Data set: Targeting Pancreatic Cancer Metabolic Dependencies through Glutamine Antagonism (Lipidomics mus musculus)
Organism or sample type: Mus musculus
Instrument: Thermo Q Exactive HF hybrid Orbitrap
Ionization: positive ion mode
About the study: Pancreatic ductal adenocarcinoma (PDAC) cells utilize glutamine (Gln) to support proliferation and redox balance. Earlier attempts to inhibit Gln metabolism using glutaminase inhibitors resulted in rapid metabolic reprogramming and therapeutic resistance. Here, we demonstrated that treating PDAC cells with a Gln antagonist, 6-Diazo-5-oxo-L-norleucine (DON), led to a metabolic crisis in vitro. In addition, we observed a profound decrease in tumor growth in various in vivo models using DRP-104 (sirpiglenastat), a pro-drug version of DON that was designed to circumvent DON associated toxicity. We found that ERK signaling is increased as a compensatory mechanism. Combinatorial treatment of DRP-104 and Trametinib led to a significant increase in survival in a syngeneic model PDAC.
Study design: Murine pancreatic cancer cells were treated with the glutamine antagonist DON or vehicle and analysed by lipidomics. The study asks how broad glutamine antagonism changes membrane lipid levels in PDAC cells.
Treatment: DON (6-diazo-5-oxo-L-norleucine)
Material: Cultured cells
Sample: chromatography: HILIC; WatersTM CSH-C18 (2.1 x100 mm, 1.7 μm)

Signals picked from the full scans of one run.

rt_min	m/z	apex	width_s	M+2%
15.37	784.6207	7.9e4	7	-
15.37	562.5270	7.2e4	10	-
15.37	540.5346	4.4e4	10	-
15.37	760.6115	3.1e4	11	-
15.37	810.6338	2.5e4	6	-
15.37	1098.3019	2.1e4	6	-
15.37	526.4310	1.6e4	21	-
15.37	564.4289	1.5e4	20	-
15.37	1097.3010	1.2e4	6	-
15.39	633.4851	1.4e5	6	-
15.39	561.5236	1.2e5	12	-
15.39	595.5292	1.2e5	6	-
15.39	702.4884	7.7e4	6	-
15.39	693.5418	4.2e4	9	-
15.39	544.5294	3.5e4	15	-
15.39	538.5383	2.3e4	34	-
15.39	367.3200	1.5e4	9	-
15.42	659.5008	1.6e5	7	-
15.42	604.5380	1.1e5	11	-
15.42	597.9363	5.1e4	15	-
15.42	756.2792	2.5e4	11	-
15.42	359.0279	1.6e4	7	-
15.42	430.0878	1.6e4	30	-
15.45	1295.3636	1.4e5	4	-
15.45	1336.3897	1.1e5	4	-
15.45	621.5448	8.3e4	7	-
15.45	473.2643	7.3e4	277	-
15.45	800.6157	5.1e4	5	-
15.45	875.6554	3.7e4	8	-
15.45	703.5839	3.3e4	8	-
15.45	698.6291	2.2e4	8	-
15.45	418.3100	2.0e4	74	-
15.45	468.3893	1.4e4	145	-
15.47	596.5610	1.9e5	13	-
15.47	792.6706	1.2e5	4	-
15.47	637.5878	1.1e5	10	-
15.47	774.6002	5.1e4	7	-
15.47	917.6414	5.0e4	9	-
15.47	512.5035	1.8e4	23	-
15.47	395.3111	1.7e4	190	-
